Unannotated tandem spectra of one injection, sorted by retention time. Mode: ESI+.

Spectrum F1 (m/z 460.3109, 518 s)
Product m/z,rel_int
85.028,20
86.094,12
95.082,11
109.100,18
166.132,19
176.093,19
177.932,13
204.125,20
255.122,15
279.158,12
282.031,10
289.070,13
312.268,16
368.792,14
405.299,11
437.850,12
460.311,100

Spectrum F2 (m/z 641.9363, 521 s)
Product m/z,rel_int
117.089,11
118.085,12
151.147,10
157.114,22
187.125,11
193.140,10
197.119,11
215.160,11
227.198,14
233.174,26
273.180,10
316.185,11
389.253,21
447.293,43
453.261,9
487.315,9
505.329,23
506.865,9
546.234,9
583.310,15
639.464,16
641.937,100

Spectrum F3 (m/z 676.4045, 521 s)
Product m/z,rel_int
163.150,13
173.113,8
184.071,52
192.220,9
195.117,10
202.158,9
214.167,8
233.113,8
237.233,9
260.169,13
260.200,10
265.108,9
265.183,8
279.152,16
306.177,17
311.257,24
313.273,16
444.245,14
522.271,9
588.336,8
616.373,17
676.403,100

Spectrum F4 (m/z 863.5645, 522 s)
Product m/z,rel_int
107.085,6
167.064,8
184.072,100
185.078,14
186.074,9
195.062,6
208.128,7
254.145,6
263.240,7
277.148,8
314.276,7
383.263,6
503.313,6
589.495,6
600.507,7
601.511,16
603.533,79
604.195,6
604.542,47
605.545,24
607.551,10
805.477,7

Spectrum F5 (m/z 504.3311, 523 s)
Product m/z,rel_int
93.069,9
119.083,6
163.110,19
171.119,6
190.129,23
197.120,6
207.102,6
213.079,6
218.115,12
234.106,9
236.131,11
249.110,12
254.142,23
330.171,9
332.182,17
363.289,6
390.197,6
392.204,21
444.310,22
445.317,9
502.297,6
504.328,100

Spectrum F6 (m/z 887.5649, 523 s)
Product m/z,rel_int
109.106,7
163.144,7
184.071,40
186.083,7
187.167,7
189.159,7
267.268,14
269.233,8
283.020,15
284.011,11
341.303,35
361.268,8
395.309,9
441.235,7
625.519,21
627.534,100
628.529,46
629.554,67
630.550,15
663.048,7
768.586,9
772.624,7

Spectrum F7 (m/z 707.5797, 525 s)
Product m/z,rel_int
125.000,3
135.121,3
184.073,100
185.077,14
247.097,2
266.256,2
279.273,2
339.292,5
340.292,16
341.296,5
525.425,2
563.539,12
564.544,7
704.432,4

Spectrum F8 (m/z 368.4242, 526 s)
Product m/z,rel_int
95.086,6
132.088,5
143.087,4
156.172,7
181.132,5
183.089,5
202.870,8
243.052,5
254.280,4
255.283,4
256.302,37
257.302,7
283.270,7
351.287,4
368.425,100

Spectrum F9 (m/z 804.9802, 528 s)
Product m/z,rel_int
184.073,100
185.076,20
186.079,9
223.106,23
225.112,5
268.226,6
361.272,16
385.271,10
387.289,11
389.315,8
446.335,12
495.346,10
496.356,7
606.544,5
665.580,7
667.587,9
747.487,6
749.508,6
800.662,8
801.655,44
802.568,22
802.653,31

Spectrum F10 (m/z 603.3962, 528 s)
Product m/z,rel_int
109.097,8
133.129,7
139.077,7
139.121,9
180.182,9
184.075,11
200.232,7
238.142,7
239.100,8
243.106,8
280.262,7
325.213,33
350.300,8
368.243,6
386.171,10
409.275,7
445.277,8
491.272,10
522.403,11
542.389,6
543.375,22
603.399,100

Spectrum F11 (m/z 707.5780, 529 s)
Product m/z,rel_int
184.072,100
185.077,11
339.290,7
340.291,14
341.298,4
366.267,3
563.535,7
564.545,7

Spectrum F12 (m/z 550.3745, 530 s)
Product m/z,rel_int
144.074,8
176.107,8
189.136,9
207.137,18
217.119,20
221.120,9
234.142,9
235.128,15
258.146,28
259.155,8
276.158,100
277.163,9
322.166,11
323.176,13
336.185,10
337.180,8
378.226,19
378.408,11
393.249,13
396.418,9
434.295,25
550.374,46

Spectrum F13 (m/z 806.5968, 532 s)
Product m/z,rel_int
146.982,4
184.073,100
185.075,2
268.232,3
361.272,8
362.275,2
382.270,2
387.290,3
418.308,3
446.345,3
603.532,4
625.521,4
749.513,7

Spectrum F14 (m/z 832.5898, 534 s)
Product m/z,rel_int
86.095,4
146.983,6
184.073,100
185.079,7
186.080,4
207.994,2
361.271,14
627.554,4
649.515,7
650.508,4
651.537,6
652.539,2
691.605,3
773.512,11
774.520,5
775.521,4
776.593,5
828.584,2
828.682,5
829.700,2
830.687,6
832.582,17

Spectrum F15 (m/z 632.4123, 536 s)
Product m/z,rel_int
123.115,5
253.104,10
264.147,6
290.135,4
306.312,5
308.150,5
383.312,5
392.285,5
406.167,5
460.266,15
461.264,12
502.268,10
517.296,5
518.265,7
520.281,16
554.399,5
572.392,15
574.394,7
585.462,5
629.404,14
629.559,5
632.413,100

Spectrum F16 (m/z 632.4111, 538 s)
Product m/z,rel_int
109.102,6
113.061,7
177.128,6
179.113,6
184.073,14
246.152,7
250.249,8
301.071,6
308.150,12
310.143,6
341.220,6
371.226,6
372.310,6
460.269,20
461.265,14
520.289,7
570.396,9
572.393,17
573.389,18
630.396,13
630.547,11
632.412,100

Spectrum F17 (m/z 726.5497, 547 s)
Product m/z,rel_int
135.115,15
146.982,11
184.072,37
307.302,10
337.273,71
338.276,17
339.289,100
340.293,10
361.276,15
363.288,36
364.260,12
364.294,9
390.275,11
392.291,22
542.488,66
543.493,26
585.520,9
587.539,9
589.558,15
666.483,69
667.485,27
726.552,17

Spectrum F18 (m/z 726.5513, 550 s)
Product m/z,rel_int
146.982,15
184.073,29
279.267,9
307.298,23
335.257,9
337.274,78
338.275,18
339.290,100
340.294,14
361.272,16
363.289,24
364.261,19
390.276,19
392.292,21
542.492,80
543.495,37
587.540,24
589.556,13
666.480,82
667.484,24
724.532,9
726.554,15

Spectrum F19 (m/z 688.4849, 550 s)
Product m/z,rel_int
98.984,2
115.077,2
115.147,3
117.091,11
157.120,6
173.118,3
175.129,4
184.073,100
185.081,2
215.162,3
233.174,8
283.141,2
296.154,2
349.257,4
389.250,3
426.314,3
447.289,4
505.340,6
622.417,2
680.601,2
685.344,3
685.446,2

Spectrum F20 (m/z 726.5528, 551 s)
Product m/z,rel_int
146.979,12
184.072,37
185.077,10
305.286,7
337.273,64
338.275,17
339.290,100
340.290,14
361.272,21
362.278,8
363.289,37
364.261,10
390.278,9
392.292,16
542.491,51
543.495,34
587.537,15
666.483,68
667.489,31
668.496,8
724.531,8
726.561,17

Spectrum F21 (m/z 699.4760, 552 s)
Product m/z,rel_int
184.073,100
339.289,10
340.294,2
364.262,4
561.520,4

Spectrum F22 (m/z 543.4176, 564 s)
Product m/z,rel_int
129.089,7
139.083,7
156.064,7
165.057,6
183.061,6
183.102,7
184.070,9
185.082,16
186.089,6
190.131,6
198.082,6
212.136,11
225.078,9
240.120,8
240.191,7
258.137,20
351.176,9
370.255,30
376.384,6
482.379,19
483.401,12
543.423,100

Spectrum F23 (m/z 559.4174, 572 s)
Product m/z,rel_int
91.068,7
139.104,4
151.164,5
177.087,100
178.085,10
189.036,5
193.025,4
193.121,31
194.124,9
194.162,4
195.062,10
199.098,4
202.111,4
207.129,5
221.118,10
241.079,5
281.172,19
309.206,24
312.300,10
337.231,16
413.277,6
441.312,4

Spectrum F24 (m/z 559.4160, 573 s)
Product m/z,rel_int
121.115,6
123.090,6
147.074,6
152.041,6
153.091,11
177.088,100
178.088,11
179.103,5
181.081,10
182.120,4
193.117,29
193.165,5
197.077,8
199.094,6
249.188,6
281.173,12
309.206,22
311.222,5
337.232,10
388.241,5
413.285,10
441.317,8

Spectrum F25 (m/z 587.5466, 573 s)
Product m/z,rel_int
104.108,25
105.110,10
139.148,7
177.088,64
184.074,25
193.123,10
203.104,6
204.107,7
219.164,7
234.119,7
240.104,8
258.172,6
281.171,16
295.155,7
299.141,10
309.197,6
316.929,6
413.281,5
441.303,6
492.389,6
529.373,8
587.546,100

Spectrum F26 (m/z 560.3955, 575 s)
Product m/z,rel_int
121.029,5
152.082,4
177.092,23
178.056,5
178.088,7
181.081,6
193.120,14
236.128,8
240.102,6
254.138,5
276.121,6
281.169,12
293.211,5
309.193,6
336.145,8
337.232,5
448.269,27
449.269,11
500.370,8
502.403,6
558.373,6
560.393,100

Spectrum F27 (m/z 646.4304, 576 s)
Product m/z,rel_int
95.082,4
151.040,5
184.073,5
207.138,6
234.148,16
235.148,5
278.140,7
280.153,16
379.209,4
390.231,4
474.284,4
475.274,5
476.280,4
532.294,5
534.308,8
568.437,3
584.408,4
586.412,20
587.405,6
588.415,8
644.413,9
646.427,100

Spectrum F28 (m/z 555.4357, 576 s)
Product m/z,rel_int
95.083,3
150.124,3
155.112,3
163.111,5
181.122,33
182.186,3
208.132,19
209.141,4
226.140,5
234.115,5
235.087,3
235.116,3
236.127,100
236.157,9
237.132,13
238.137,3
252.122,3
254.138,6
256.145,3
264.161,3
413.304,3
446.250,5

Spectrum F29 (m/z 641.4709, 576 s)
Product m/z,rel_int
131.071,8
135.081,6
207.137,7
232.132,6
234.148,41
235.131,7
235.150,8
238.189,6
262.144,35
264.161,6
278.145,16
279.146,10
280.153,100
281.157,15
296.150,10
308.179,7
322.161,19
477.318,17
478.318,7
579.409,8
580.407,7
639.438,12

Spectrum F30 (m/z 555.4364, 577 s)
Product m/z,rel_int
162.054,5
177.089,5
179.072,7
180.113,5
181.123,25
182.126,17
197.078,13
208.133,44
209.144,6
216.102,8
223.091,5
226.141,5
228.092,5
234.114,27
236.127,100
237.128,13
252.119,21
254.137,9
255.143,5
334.137,9
386.224,9
446.247,14

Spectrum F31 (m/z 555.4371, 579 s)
Product m/z,rel_int
135.118,14
153.128,8
179.107,15
180.132,17
184.075,8
190.123,12
197.078,8
206.116,57
207.126,11
208.129,11
216.098,25
218.114,16
234.113,37
236.126,46
237.127,19
254.140,100
255.144,14
303.144,8
334.130,20
446.249,29
509.410,8
553.877,8

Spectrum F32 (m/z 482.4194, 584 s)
Product m/z,rel_int
85.027,44
85.101,9
95.089,11
123.117,10
158.053,6
197.083,5
219.203,5
225.106,7
227.196,6
266.282,5
303.305,6
308.291,6
338.362,6
339.288,19
340.287,8
341.302,7
349.164,5
367.198,8
368.220,6
368.281,6
423.351,9
482.420,100

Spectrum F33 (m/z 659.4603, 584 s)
Product m/z,rel_int
184.077,4
200.095,5
317.188,4
329.175,3
333.142,4
334.133,4
353.202,5
381.271,4
417.280,4
445.259,4
465.335,5
488.299,4
547.229,3
547.338,7
548.331,8
551.403,3
575.396,5
577.452,9
578.452,7
599.436,16
601.462,4
659.461,100

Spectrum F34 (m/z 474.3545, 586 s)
Product m/z,rel_int
111.079,4
169.055,5
173.036,6
186.109,4
223.124,4
229.126,8
234.110,4
249.067,36
268.080,3
305.129,100
306.133,7
307.135,5
337.274,3
360.216,5
361.193,94
362.191,17
362.233,30
363.201,7
363.261,3
385.251,3
417.253,10
474.356,67

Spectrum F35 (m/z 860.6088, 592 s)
Product m/z,rel_int
184.074,43
185.075,5
262.253,73
263.261,10
264.266,6
280.261,9
387.289,4
488.485,3
500.482,22
501.481,5
502.479,3
518.492,100
519.494,28
520.508,4
521.499,6
536.507,4
842.598,22
843.596,6
844.606,4
857.724,3
858.593,4
860.604,3

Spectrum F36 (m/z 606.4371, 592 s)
Product m/z,rel_int
146.101,6
184.076,10
189.092,7
189.123,8
193.170,6
217.121,15
218.129,18
235.134,62
258.146,32
259.146,16
266.181,6
276.160,100
277.168,15
304.152,17
322.163,56
323.165,11
336.187,38
337.184,13
364.171,12
434.290,37
448.303,11
606.441,36

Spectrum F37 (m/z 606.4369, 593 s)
Product m/z,rel_int
177.088,9
190.123,15
207.141,6
217.119,22
235.134,19
236.138,10
258.148,53
259.152,7
276.159,100
277.162,23
322.163,58
323.166,18
336.181,39
337.190,13
364.174,23
365.174,7
382.181,11
434.290,59
435.292,15
448.304,8
494.306,13
606.439,57

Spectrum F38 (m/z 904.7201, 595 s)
Product m/z,rel_int
184.074,100
185.071,4
186.076,3
265.172,3
268.005,4
283.027,4
283.999,4
627.547,3
630.573,4
696.626,3
760.599,4
762.592,3
842.620,10
886.580,3
900.678,5
901.698,4
902.701,10
904.718,14

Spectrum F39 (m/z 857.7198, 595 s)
Product m/z,rel_int
184.074,100
185.079,18
186.087,3
227.267,3
262.255,15
263.257,5
264.268,8
311.109,2
385.277,3
433.270,3
500.490,4
518.492,29
519.498,9
591.454,2
801.529,3
842.590,2
853.669,2
854.690,4
855.607,2
855.696,3
855.769,4
857.723,5

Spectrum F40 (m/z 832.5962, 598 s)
Product m/z,rel_int
131.087,4
146.982,3
184.074,100
185.080,3
186.074,3
264.267,3
269.224,5
341.294,3
361.278,4
362.272,6
385.277,3
649.510,4
653.532,5
771.489,5
772.482,4
773.502,9
775.535,3
775.641,3
777.554,5
829.692,4
830.554,4
830.622,4

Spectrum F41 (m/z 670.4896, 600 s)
Product m/z,rel_int
136.099,9
138.057,7
177.090,8
184.074,100
184.196,5
228.086,7
239.090,6
242.131,5
244.167,5
256.150,6
264.267,11
265.273,9
284.147,5
290.149,9
322.202,7
336.137,5
381.227,6
500.308,6
577.512,6
610.463,14
630.632,6
655.497,5

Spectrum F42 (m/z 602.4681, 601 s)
Product m/z,rel_int
110.059,6
159.114,7
184.075,6
201.124,7
250.175,9
262.145,8
267.264,7
276.156,11
279.118,7
281.135,6
294.165,6
304.145,7
322.161,46
388.300,7
434.288,6
434.320,7
434.397,7
494.303,6
546.421,9
600.184,8
602.465,100

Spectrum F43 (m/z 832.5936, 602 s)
Product m/z,rel_int
86.098,4
95.087,4
146.982,13
164.008,5
184.073,100
185.074,13
216.113,4
360.267,5
361.271,20
504.345,5
507.381,5
647.492,8
648.516,6
649.519,4
651.522,5
693.662,4
773.507,6
775.506,6
776.581,6
777.535,5
830.574,16
832.598,10

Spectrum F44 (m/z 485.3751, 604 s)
Product m/z,rel_int
99.028,6
114.095,7
123.114,7
125.129,6
127.057,5
138.087,7
140.105,14
172.080,22
173.081,11
218.119,10
266.281,6
268.304,23
326.286,100
327.284,18
328.286,14
336.359,7
382.366,7
439.361,7
440.358,7
483.416,13
485.374,13

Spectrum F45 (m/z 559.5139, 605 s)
Product m/z,rel_int
118.084,7
215.143,4
264.273,4
285.219,7
309.198,4
323.196,5
405.331,4
478.319,4
557.429,34
559.516,100

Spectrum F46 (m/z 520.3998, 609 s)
Product m/z,rel_int
121.102,7
149.098,10
173.096,7
181.124,5
184.073,11
190.121,10
191.103,18
191.127,6
192.109,5
208.134,7
209.115,9
232.133,8
233.136,5
250.144,100
251.146,18
268.297,10
278.137,25
296.148,20
297.153,9
326.286,5
408.276,14
520.400,48

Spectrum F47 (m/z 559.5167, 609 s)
Product m/z,rel_int
197.049,4
311.299,3
390.167,4
477.369,3
557.441,11
559.518,100

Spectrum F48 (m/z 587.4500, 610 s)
Product m/z,rel_int
177.087,100
178.089,5
191.110,7
193.050,5
193.119,38
194.124,5
195.068,5
207.135,3
209.154,3
211.058,6
213.073,4
249.148,3
253.145,3
281.174,8
283.280,3
287.992,3
309.197,15
311.299,4
337.233,22
338.233,4
441.326,13
442.319,3

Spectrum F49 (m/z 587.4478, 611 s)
Product m/z,rel_int
96.051,3
109.099,3
169.044,2
177.088,100
178.091,4
193.120,37
194.122,10
211.058,6
213.074,4
221.114,5
235.162,2
249.144,3
281.176,7
283.256,2
309.200,15
310.211,2
337.237,11
353.262,2
391.278,2
441.315,14
442.314,4
469.339,7

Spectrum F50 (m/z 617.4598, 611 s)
Product m/z,rel_int
133.097,5
177.089,100
178.096,9
193.120,7
210.154,7
211.098,6
216.141,5
242.172,6
249.146,8
265.176,17
281.177,20
282.167,10
286.185,6
297.206,7
309.206,16
310.209,7
337.239,6
345.213,10
369.264,6
410.295,6
441.316,10
464.378,5

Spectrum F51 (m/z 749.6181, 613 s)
Product m/z,rel_int
184.073,100
185.075,7
186.078,2
361.273,11
362.273,2
364.261,4
389.305,10
392.291,3
605.546,10
606.552,7
611.540,4
746.603,4
747.605,4

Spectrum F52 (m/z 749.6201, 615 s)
Product m/z,rel_int
184.072,100
185.076,12
186.078,2
361.272,11
364.262,2
389.305,10
392.291,3
605.546,12
606.550,6
611.536,3
746.603,5
747.608,3

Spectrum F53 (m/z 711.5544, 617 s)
Product m/z,rel_int
120.077,6
136.940,10
164.007,8
181.084,7
184.073,100
186.077,8
233.190,9
261.137,7
281.183,6
292.296,5
293.286,6
298.309,6
299.319,6
337.268,39
337.329,5
378.285,11
422.209,8
511.350,6
573.478,6
657.467,7
708.439,9
709.445,6

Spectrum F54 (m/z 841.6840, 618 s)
Product m/z,rel_int
109.108,8
146.981,5
184.074,100
185.073,8
307.253,4
338.277,4
572.356,4
578.523,6
654.560,6
655.563,7
656.572,5
661.559,4
699.516,5
724.645,4
783.526,6
785.535,11
786.558,6
787.548,6
838.633,17
839.510,4
839.614,9
839.664,4

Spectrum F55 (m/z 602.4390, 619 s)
Product m/z,rel_int
179.074,8
199.100,7
207.066,7
226.940,5
229.190,7
243.176,9
283.149,6
378.188,13
488.297,37
490.307,28
544.380,6
558.555,5
600.426,31
602.440,100

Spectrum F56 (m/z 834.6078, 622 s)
Product m/z,rel_int
125.003,6
146.983,12
162.954,5
177.108,5
184.073,100
186.077,4
349.146,4
361.275,17
472.350,6
628.546,5
631.566,6
648.504,4
651.530,5
652.594,5
653.545,8
773.514,8
776.593,4
777.532,16
778.515,5
778.564,5
832.669,9
834.597,8

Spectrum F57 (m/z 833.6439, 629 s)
Product m/z,rel_int
146.982,14
171.106,7
184.072,100
199.152,8
361.277,17
389.255,7
515.246,6
629.700,6
647.498,8
649.512,8
650.582,14
650.690,8
651.534,8
651.630,6
652.593,7
730.579,8
774.529,8
774.577,8
777.541,6
830.705,7
831.611,8
833.649,15

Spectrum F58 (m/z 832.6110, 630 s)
Product m/z,rel_int
86.123,13
104.106,9
115.076,12
184.073,100
185.082,11
361.270,9
362.280,14
387.282,12
472.356,12
514.378,7
614.440,8
647.522,7
652.591,8
671.655,8
737.510,7
774.587,7
775.579,10
776.583,11
777.553,22
795.528,8
829.468,9
830.686,9

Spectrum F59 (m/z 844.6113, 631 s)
Product m/z,rel_int
87.042,7
165.011,4
175.129,7
184.074,100
185.086,6
269.228,5
313.195,5
368.165,8
448.292,5
454.434,7
505.330,7
604.555,4
623.418,7
641.580,6
665.671,5
739.539,5
783.524,7
785.560,7
786.555,7
787.567,24
789.589,9
842.576,5

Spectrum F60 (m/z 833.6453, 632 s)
Product m/z,rel_int
123.118,8
146.982,19
184.073,100
185.072,9
203.177,7
207.993,14
273.147,8
340.308,7
361.276,22
402.427,8
475.383,8
505.338,7
651.497,7
652.600,8
653.540,11
654.547,10
773.533,8
774.577,12
776.593,24
777.544,10
830.602,8
831.644,10

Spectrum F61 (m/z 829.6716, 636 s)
Product m/z,rel_int
184.073,100
185.077,13
825.655,5
826.667,10
827.665,8

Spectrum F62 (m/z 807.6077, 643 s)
Product m/z,rel_int
146.983,32
164.991,5
184.074,100
185.079,17
227.103,3
335.334,4
337.280,10
361.275,6
526.325,6
603.533,12
605.551,20
625.515,51
626.522,20
627.534,22
628.534,8
747.496,4
749.513,34
750.516,22
751.526,34
752.521,5
793.698,4
805.607,3

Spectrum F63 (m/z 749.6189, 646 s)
Product m/z,rel_int
184.073,100
185.075,11
186.077,3
361.274,11
362.273,2
364.261,3
389.306,12
390.302,2
392.298,3
605.554,7
606.556,5
611.538,4
746.606,7
747.609,4

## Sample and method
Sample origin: Homo sapiens
MS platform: maXis
Preparation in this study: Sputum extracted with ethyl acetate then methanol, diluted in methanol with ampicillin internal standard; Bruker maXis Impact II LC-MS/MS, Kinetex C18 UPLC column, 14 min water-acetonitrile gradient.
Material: sputum
Method: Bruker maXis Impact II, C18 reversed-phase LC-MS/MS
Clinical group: cystic fibrosis
Extract: ethyl acetate and methanol
Data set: Longitudinal CF Sputum Samples
Accession: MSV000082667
